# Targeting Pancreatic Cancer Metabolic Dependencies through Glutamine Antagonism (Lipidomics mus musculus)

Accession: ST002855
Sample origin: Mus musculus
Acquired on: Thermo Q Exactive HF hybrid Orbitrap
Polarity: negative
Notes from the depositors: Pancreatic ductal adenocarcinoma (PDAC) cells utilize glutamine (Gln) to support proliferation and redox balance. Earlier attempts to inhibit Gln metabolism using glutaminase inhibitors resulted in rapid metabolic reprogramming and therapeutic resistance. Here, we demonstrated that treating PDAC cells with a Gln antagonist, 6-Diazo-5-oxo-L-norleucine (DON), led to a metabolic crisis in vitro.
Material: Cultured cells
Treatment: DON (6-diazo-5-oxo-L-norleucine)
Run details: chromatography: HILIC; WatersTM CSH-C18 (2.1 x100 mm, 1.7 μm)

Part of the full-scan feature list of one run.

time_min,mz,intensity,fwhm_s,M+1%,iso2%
15.47,868.6884,6.0e5,6,54,16
15.47,871.6630,3.2e5,6,54,14
15.47,844.6439,3.1e5,6,-,-
15.47,637.5412,8.7e4,11,38,-
15.47,854.6726,8.7e4,6,54,-
15.50,873.7063,6.9e5,5,53,17
15.50,955.7098,7.1e4,5,52,-
15.52,842.6725,1.1e6,6,53,16
15.52,845.6471,5.3e5,7,48,13
15.52,818.6283,5.1e5,6,52,25
15.52,828.6572,1.4e5,6,57,-
15.52,924.6760,1.2e5,6,48,-
15.52,782.6515,9.6e4,6,49,-
15.54,624.5571,4.8e6,6,42,9
15.54,627.5314,2.5e6,6,36,7
15.54,610.5414,1.7e6,6,42,8
15.54,600.5128,7.2e5,6,37,31
15.54,847.6907,5.1e5,6,49,12
15.54,655.5631,3.1e5,11,36,-
15.54,652.5885,1.8e5,6,40,-
15.56,707.5941,3.4e6,6,46,11
15.56,704.6198,2.1e6,6,52,12
15.56,680.5752,1.6e6,6,-,-
15.56,699.5780,9.5e5,6,51,-
15.56,690.6040,7.0e5,6,48,11
15.56,685.5622,2.6e5,6,42,10
15.56,644.5986,2.2e5,6,45,-
15.56,675.5335,2.1e5,6,48,31
15.56,702.5527,2.0e5,6,42,-
15.56,728.6311,1.8e5,6,53,8
15.56,804.5815,1.3e5,6,61,22
15.60,681.5786,1.8e6,7,38,8
15.62,678.6043,8.3e5,6,47,12
15.62,654.5600,6.2e5,6,-,-
15.62,859.6910,4.5e5,6,48,12
15.62,664.5887,2.6e5,6,54,11
15.62,618.5830,1.0e5,6,40,-
15.62,657.5598,9.2e4,6,-,-
15.62,702.6156,7.8e4,6,41,-
15.64,527.4465,1.8e5,13,37,-
15.66,705.5679,1.9e5,5,51,-
15.66,834.6599,1.8e5,6,58,-
15.68,870.7045,7.1e4,5,-,-
15.68,846.6598,7.0e4,7,-,-
15.70,860.6751,3.2e5,9,56,16
15.70,886.6907,1.4e5,8,60,15
15.70,820.6435,1.2e5,8,40,22
15.70,847.6632,1.1e5,5,48,10
15.70,667.5521,7.0e4,5,46,-
15.72,844.6886,1.5e5,5,58,-
15.72,680.6203,1.3e5,15,48,-
15.72,684.5989,1.1e5,15,23,-
15.75,657.5786,1.3e5,7,-,-
15.77,709.6100,3.9e5,11,47,11
15.77,706.6357,2.2e5,11,46,11
15.77,654.5793,2.0e5,7,40,51
15.77,756.5914,1.6e5,7,47,-
15.77,682.5915,1.6e5,9,-,-
15.77,651.6048,9.2e4,7,48,-
15.77,727.6212,7.4e4,6,55,21
15.79,695.5945,4.6e5,5,46,11
15.79,692.6200,2.9e5,6,50,10
15.79,749.5879,2.3e5,5,60,-
15.79,668.5756,1.9e5,5,-,-
15.79,856.6887,1.1e5,5,58,-
15.81,683.5945,2.5e5,16,-,-
15.83,705.5677,4.7e5,5,50,-
15.83,899.7225,1.7e5,6,60,19
15.83,669.5789,1.5e5,8,-,-
15.83,638.5729,1.2e5,5,47,-
15.83,691.5519,1.1e5,5,43,-
15.83,641.5476,9.1e4,5,-,-
15.83,666.6043,7.9e4,8,53,-
15.85,758.6070,2.5e5,7,45,11
15.85,784.6229,1.3e5,8,50,16
15.88,637.5412,1.4e5,5,41,-
15.90,873.7066,3.6e6,5,55,15
15.90,859.6912,4.0e5,5,49,15
15.90,955.7097,3.9e5,5,55,17
15.90,876.6808,2.8e5,5,49,-
15.90,849.6623,2.1e5,5,49,32
15.90,941.6940,1.3e5,5,60,23
15.90,1037.7129,7.3e4,5,64,-
15.95,655.5520,1.7e5,7,38,9
15.97,639.5571,4.5e5,7,44,10
15.97,665.5729,2.2e5,7,46,12
15.97,707.5833,2.0e5,11,44,-
15.99,681.5676,1.2e6,5,46,11
15.99,667.5522,2.4e5,5,47,-
15.99,657.5233,1.3e5,5,46,25
15.99,684.5421,1.2e5,5,38,-
15.99,697.6102,1.0e5,5,41,-
16.05,709.6098,5.9e6,6,48,12
16.05,706.6356,3.9e6,6,49,12
16.05,682.5909,2.2e6,6,-,-
16.05,870.7040,1.6e6,6,63,17
16.05,692.6197,1.3e6,6,48,10
16.05,846.6595,6.6e5,6,59,29
16.05,873.6785,6.4e5,6,56,17
16.05,684.5864,6.0e5,11,54,13
